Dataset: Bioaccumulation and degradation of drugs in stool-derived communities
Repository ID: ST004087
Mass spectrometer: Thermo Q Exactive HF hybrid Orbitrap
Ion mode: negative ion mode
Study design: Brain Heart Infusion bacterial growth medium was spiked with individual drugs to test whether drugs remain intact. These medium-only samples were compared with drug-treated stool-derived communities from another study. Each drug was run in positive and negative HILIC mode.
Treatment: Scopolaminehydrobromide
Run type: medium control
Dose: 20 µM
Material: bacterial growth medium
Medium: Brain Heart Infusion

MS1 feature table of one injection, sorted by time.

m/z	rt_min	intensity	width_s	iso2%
61.987	2.04	5.3e5	5	-
372.157	2.04	3.5e5	4	-
582.315	2.04	3.4e5	2	-
354.141	2.04	2.5e5	4	-
690.384	2.04	2.1e5	2	-
306.167	2.04	1.8e5	3	-
418.256	2.04	1.3e5	2	-
289.104	2.04	1.3e5	3	-
887.469	2.05	9.5e5	3	16
376.224	2.05	6.7e5	3	-
346.141	2.05	5.0e5	3	-
399.261	2.05	2.5e5	3	-
443.204	2.05	1.4e5	2	-
329.126	2.06	4.2e5	2	-
247.039	2.06	4.1e5	3	-
212.093	2.06	2.7e5	3	-
268.032	2.06	1.8e5	5	-
230.103	2.07	1.4e6	3	-
235.120	2.07	5.5e5	2	-
266.115	2.07	5.4e5	3	-
229.119	2.07	4.1e5	4	-
246.848	2.07	2.9e5	3	-
390.167	2.07	2.3e5	3	-
496.315	2.07	2.2e5	3	-
226.862	2.07	1.2e6	3	-
144.909	2.07	7.5e5	3	-
192.077	2.07	7.0e5	3	-
216.930	2.07	3.0e5	6	-
344.097	2.07	2.6e5	3	-
225.865	2.07	2.2e5	2	-
187.941	2.07	1.8e5	21	-
143.901	2.07	1.4e5	2	-
231.932	2.08	8.9e5	22	-
240.099	2.08	4.3e5	3	-
306.157	2.08	3.6e5	2	-
523.124	2.08	2.9e5	2	-
352.163	2.08	2.5e5	2	-
80.964	2.08	2.5e5	3	-
490.187	2.08	1.3e5	2	-
467.080	2.09	8.8e5	2	-
267.092	2.09	8.7e5	2	-
116.071	2.09	8.1e5	7	-
634.325	2.09	7.2e5	4	12
165.076	2.09	6.2e5	3	-
211.082	2.09	3.2e5	3	-
575.203	2.09	2.7e5	4	-
421.137	2.09	2.6e5	2	-
358.083	2.09	1.8e5	2	-
215.086	2.09	1.8e5	4	-
313.098	2.09	1.7e5	2	-
125.024	2.09	1.6e5	3	-
439.139	2.09	1.4e5	4	-
332.114	2.09	1.4e5	2	-
328.224	2.09	1.4e6	4	-
373.069	2.09	1.4e6	3	4
173.056	2.09	1.1e6	3	-
113.035	2.09	7.6e5	3	-
322.072	2.09	6.7e5	3	-
412.209	2.09	4.7e5	2	-
295.053	2.09	4.5e5	3	31
143.045	2.09	3.2e5	3	-
442.218	2.09	3.1e5	4	-
537.239	2.09	2.8e5	2	-
487.187	2.09	2.0e5	3	-
519.159	2.10	1.0e6	2	11
316.167	2.10	9.7e5	3	-
391.149	2.10	2.6e5	2	-
364.201	2.10	2.1e5	4	-
763.372	2.10	1.8e5	2	-
588.308	2.10	1.6e5	3	-
191.001	2.10	1.5e5	2	-
391.220	2.10	1.3e5	3	-
509.237	2.11	4.1e5	2	-
527.157	2.11	2.5e5	2	-
685.361	2.11	2.1e5	2	-
145.991	2.11	1.9e5	4	-
539.267	2.11	1.8e5	2	-
521.211	2.11	1.4e5	2	-
493.188	2.12	3.8e5	2	-
211.028	2.12	2.9e5	19	-
404.113	2.12	2.5e5	3	-
375.121	2.12	2.3e5	2	-
303.050	2.12	2.0e5	3	-
498.258	2.12	2.0e5	3	-
125.035	2.12	1.5e5	3	-
413.277	2.12	1.4e5	7	-
359.108	2.12	1.3e5	4	-
405.224	2.12	1.5e6	3	-
245.114	2.12	9.1e5	4	-
441.236	2.12	8.8e5	2	-
261.055	2.12	7.5e5	3	-
234.101	2.12	6.0e5	2	-
153.066	2.12	3.0e5	2	-
246.098	2.12	2.7e5	4	-
281.125	2.12	2.1e5	3	-
264.076	2.12	2.0e5	3	-
454.232	2.12	1.5e5	3	-
477.213	2.12	1.3e5	3	-
625.336	2.13	1.5e6	4	10
326.209	2.13	1.4e6	5	-
358.181	2.13	3.2e5	6	-
100.003	2.13	3.0e5	4	-
671.306	2.13	2.3e5	4	-
429.218	2.13	1.9e5	5	-
361.137	2.13	1.8e5	3	-
468.247	2.13	1.7e5	3	-
392.220	2.13	1.6e5	4	-
385.246	2.13	1.4e5	3	-
440.201	2.13	1.3e5	4	-
443.178	2.13	1.3e5	3	-
314.184	2.14	1.3e6	3	-
342.167	2.14	1.0e6	3	-
139.984	2.14	9.4e5	3	-
203.067	2.14	2.4e5	6	-
412.134	2.14	2.4e5	3	-
348.193	2.14	2.2e5	3	-
587.330	2.14	1.4e5	3	-
692.400	2.14	1.4e5	2	-
219.008	2.15	4.3e5	3	-
322.131	2.15	3.4e5	2	-
362.209	2.15	1.5e5	2	-
368.136	2.15	1.4e5	2	-
295.112	2.15	7.3e5	3	-
378.143	2.15	4.7e5	4	-
526.234	2.15	3.0e5	3	-
317.135	2.15	1.9e5	3	-
195.113	2.15	1.7e5	2	-
415.220	2.15	1.5e5	4	-
68.995	2.16	7.9e5	3	-
296.100	2.16	7.3e5	2	-
302.151	2.16	6.5e5	2	-
61.987	2.16	5.7e5	4	-
424.184	2.16	5.0e5	2	-
264.088	2.16	3.3e5	3	-
233.115	2.16	2.6e5	2	-
333.029	2.16	2.3e5	2	-
536.263	2.16	2.1e5	2	-
309.121	2.16	1.6e5	2	-
437.277	2.17	1.1e6	5	-
344.146	2.17	8.2e5	2	-
428.202	2.17	2.9e5	2	-
477.272	2.17	2.9e5	2	-
367.163	2.17	2.8e5	2	-
233.090	2.17	2.7e5	5	-
603.265	2.17	2.5e5	2	-
552.268	2.17	2.4e5	2	-
439.209	2.17	2.3e5	4	-
215.140	2.17	2.1e5	2	-
280.083	2.17	2.0e5	2	-
383.194	2.17	1.9e5	12	-
431.230	2.17	1.9e5	4	-
470.214	2.17	1.8e5	2	-
360.195	2.17	4.6e5	4	-
579.352	2.17	2.0e5	2	-
522.330	2.17	1.9e5	4	-
219.088	2.18	2.4e5	2	-
255.065	2.18	1.7e5	2	-
343.149	2.18	1.7e5	2	-
151.060	2.19	4.4e5	3	-
197.066	2.19	3.2e5	3	-
256.822	2.20	3.9e5	2	-
228.088	2.20	3.8e5	3	-
215.868	2.20	3.6e5	2	-
412.173	2.20	3.5e5	3	-
253.827	2.20	3.3e5	2	-
125.872	2.20	3.1e5	3	-
219.845	2.20	3.1e5	2	-
258.819	2.20	2.9e5	3	-
133.015	2.20	2.8e5	3	-
396.172	2.20	2.5e5	3	-
257.151	2.20	2.4e5	2	-
151.039	2.20	1.7e5	3	-
285.000	2.20	1.4e5	8	-
398.168	2.20	1.3e5	2	-
201.802	2.20	1.4e6	3	-
376.151	2.20	1.4e6	2	-
209.833	2.20	4.0e5	2	-
221.903	2.20	3.8e5	2	-
302.162	2.20	3.4e5	2	-
486.203	2.20	3.3e5	2	-
201.088	2.20	3.1e5	3	-
397.245	2.20	3.0e5	6	-
192.033	2.20	2.8e5	2	-
262.072	2.20	2.7e5	2	-
174.839	2.20	2.5e5	5	-
419.170	2.20	2.3e5	2	-
127.869	2.20	2.0e5	3	-
161.842	2.21	1.4e6	5	-
256.119	2.21	1.4e6	2	-
350.185	2.21	1.3e6	4	30
180.066	2.21	1.1e6	3	-
188.015	2.21	1.1e6	2	-
227.049	2.21	9.6e5	3	-
259.049	2.21	9.0e5	2	-
230.114	2.21	9.0e5	3	-
266.091	2.21	8.6e5	3	-
227.104	2.21	8.4e5	3	-
116.071	2.21	8.0e5	16	-
197.012	2.21	7.8e5	5	-
193.815	2.21	7.6e5	4	-
380.196	2.21	7.1e5	3	-
545.283	2.21	7.1e5	2	-
360.133	2.21	6.2e5	2	-
324.157	2.21	5.9e5	4	-
338.139	2.21	5.5e5	2	-
344.219	2.21	5.3e5	4	-
98.798	2.21	5.0e5	2	-
230.067	2.21	4.6e5	3	-
94.924	2.21	4.3e5	5	-
426.236	2.21	4.2e5	2	-
527.192	2.21	3.8e5	2	-
98.800	2.21	3.7e5	2	-
376.113	2.21	3.1e5	2	-
172.842	2.21	3.0e5	3	-
382.193	2.21	2.9e5	3	-
214.072	2.21	2.9e5	7	-
333.131	2.21	2.9e5	2	-
505.194	2.21	2.7e5	5	-
292.096	2.21	2.7e5	2	-
268.088	2.21	2.6e5	3	-
269.037	2.21	2.6e5	3	-
164.874	2.21	2.5e5	4	-
386.193	2.21	2.3e5	3	-
308.102	2.21	2.2e5	3	-
315.156	2.21	2.1e5	4	-
301.070	2.21	2.1e5	3	-
293.091	2.21	2.1e5	4	-
435.238	2.21	2.1e5	2	-
498.257	2.21	1.9e5	5	-
359.146	2.21	1.8e5	3	-
241.083	2.21	1.7e5	4	-
226.119	2.21	1.7e5	3	-
197.056	2.21	1.5e5	5	-
172.097	2.21	1.5e5	2	-
362.130	2.21	1.4e5	2	-
198.077	2.21	1.4e5	3	-
392.106	2.22	1.4e6	2	29
302.151	2.22	1.4e6	2	-
153.868	2.22	1.4e6	5	-
155.865	2.22	1.0e6	5	-
463.197	2.22	9.3e5	2	36
127.025	2.22	9.3e5	2	-
427.220	2.22	9.2e5	2	-
592.292	2.22	9.1e5	2	29
177.040	2.22	9.0e5	5	-
687.420	2.22	8.4e5	3	-
210.931	2.22	7.7e5	2	-
338.128	2.22	7.0e5	2	49
92.927	2.22	6.4e5	5	-
602.332	2.22	5.6e5	2	-
230.153	2.22	5.0e5	3	-
116.017	2.22	5.0e5	2	-
272.125	2.22	4.7e5	3	-
132.945	2.22	4.6e5	4	-
482.298	2.22	4.6e5	2	-
166.017	2.22	4.5e5	3	-
407.113	2.22	4.4e5	2	-
234.044	2.22	4.2e5	3	-
159.845	2.22	4.2e5	4	-
183.015	2.22	4.1e5	3	-
469.231	2.22	3.6e5	3	-
320.125	2.22	3.3e5	2	-
473.254	2.22	3.3e5	3	-
322.111	2.22	3.1e5	2	-
289.141	2.22	3.0e5	3	-
285.076	2.22	2.9e5	3	-
352.128	2.22	2.6e5	3	-
358.088	2.22	2.3e5	2	-
451.140	2.22	2.3e5	2	-
407.207	2.22	2.3e5	3	-
348.193	2.22	2.2e5	3	-
185.031	2.22	2.1e5	3	-
301.140	2.22	2.1e5	3	-
168.831	2.22	2.0e5	3	-
66.284	2.22	1.9e5	3	-
246.044	2.22	1.9e5	3	-
256.130	2.22	1.9e5	2	-
504.223	2.22	1.8e5	3	-
293.114	2.22	1.8e5	3	-
83.530	2.22	1.7e5	3	-
262.086	2.22	1.7e5	2	-
172.061	2.22	1.6e5	5	-
482.262	2.22	1.6e5	2	-
83.529	2.22	1.6e5	3	-
248.104	2.22	1.5e5	3	-
371.136	2.22	1.4e5	3	-
181.061	2.22	1.4e5	3	-
156.865	2.22	1.3e5	3	-
203.799	2.22	1.3e5	5	-
564.260	2.22	1.4e6	3	39
557.333	2.22	5.5e5	2	-
185.165	2.22	4.6e5	3	-
174.946	2.22	4.1e5	3	-
227.032	2.22	4.0e5	3	-
255.035	2.22	3.8e5	2	-
651.325	2.22	3.5e5	2	-
274.141	2.22	3.4e5	3	-
285.146	2.22	2.8e5	4	-
100.933	2.22	2.7e5	5	-
135.894	2.22	2.4e5	4	-
384.169	2.22	2.3e5	3	-
372.156	2.22	2.2e5	1	-
216.036	2.22	2.2e5	4	-
154.868	2.22	2.1e5	4	-
254.151	2.22	1.9e5	3	-
371.230	2.22	1.9e5	6	-
66.283	2.22	1.6e5	3	-
74.535	2.22	1.6e5	3	-
551.284	2.22	1.6e5	3	-
74.536	2.22	1.6e5	3	-
353.112	2.22	1.5e5	4	-
290.139	2.23	8.5e5	2	-
417.217	2.23	6.3e5	3	-
453.195	2.23	6.0e5	3	-
72.942	2.23	3.5e5	3	-
372.144	2.23	3.5e5	3	-
219.008	2.23	3.0e5	2	-
328.113	2.23	2.7e5	2	-
455.191	2.23	2.3e5	2	-
270.146	2.23	2.1e5	4	-
374.141	2.23	2.0e5	3	-
252.942	2.23	1.5e5	2	-
164.876	2.23	1.4e5	3	-
320.135	2.23	1.3e5	4	-
142.972	2.24	4.3e5	3	-
326.115	2.24	4.3e5	2	-
261.055	2.24	3.8e5	3	-
195.976	2.24	3.3e5	3	-
193.979	2.24	2.8e5	2	-
370.099	2.24	2.6e5	5	-
360.178	2.24	2.1e5	6	-
264.099	2.24	2.0e5	3	-
172.957	2.24	1.8e5	3	-
292.136	2.24	1.7e5	2	-
329.127	2.25	1.2e6	3	29
82.971	2.25	1.1e6	3	-
136.891	2.25	6.8e5	3	-
332.126	2.25	5.5e5	4	-
327.135	2.25	5.0e5	2	-
70.945	2.25	4.8e5	4	-
140.975	2.25	4.1e5	3	-
87.972	2.25	2.7e5	3	-
363.112	2.25	2.6e5	2	-
226.049	2.25	1.8e5	3	-
89.969	2.25	1.7e5	3	-
197.973	2.25	1.7e5	2	-
144.969	2.25	1.6e5	2	-
227.069	2.25	6.2e5	2	-
251.059	2.25	5.1e5	2	-
108.901	2.26	9.7e5	2	-
200.067	2.26	8.8e5	2	-
238.041	2.26	8.2e5	2	-
328.094	2.26	8.2e5	2	-
221.024	2.26	7.2e5	2	-
362.186	2.26	6.3e5	2	-
368.102	2.26	5.6e5	3	-
170.056	2.26	5.3e5	2	-
373.177	2.26	4.8e5	2	-
228.037	2.26	4.4e5	2	-
290.104	2.26	4.3e5	2	-
215.082	2.26	4.3e5	2	-
129.038	2.26	4.0e5	5	-
183.082	2.26	3.2e5	5	-
279.099	2.26	3.1e5	2	-
425.192	2.26	3.0e5	4	-
164.796	2.26	2.7e5	5	-
443.287	2.26	1.8e5	3	-
146.045	2.26	1.8e5	4	-
193.090	2.26	1.6e5	2	-
231.044	2.26	1.5e5	5	-
102.019	2.26	1.4e5	6	-
182.031	2.27	1.4e6	3	-
369.178	2.27	1.3e6	3	-
207.836	2.27	1.2e6	1	-
245.114	2.27	1.2e6	2	-
252.057	2.27	9.4e5	2	-
527.192	2.27	8.2e5	2	-
217.030	2.27	8.0e5	6	-
300.156	2.27	7.6e5	2	-
370.154	2.27	7.2e5	2	-
162.875	2.27	6.8e5	1	-
247.049	2.27	6.5e5	1	-
231.098	2.27	6.4e5	4	-
488.262	2.27	5.9e5	3	-
334.177	2.27	5.6e5	3	-
164.002	2.27	5.4e5	2	-
167.001	2.27	5.0e5	2	-
423.181	2.27	5.0e5	2	-
152.002	2.27	5.0e5	2	-
483.246	2.27	5.0e5	2	-
462.246	2.27	4.5e5	2	-
212.056	2.27	4.3e5	3	-
330.167	2.27	4.1e5	2	-
319.094	2.27	4.1e5	1	-
449.181	2.27	3.9e5	2	-
322.118	2.27	3.7e5	2	-
309.109	2.27	3.6e5	2	-
245.078	2.27	3.2e5	2	-
221.033	2.27	3.2e5	2	-
112.040	2.27	3.1e5	2	-
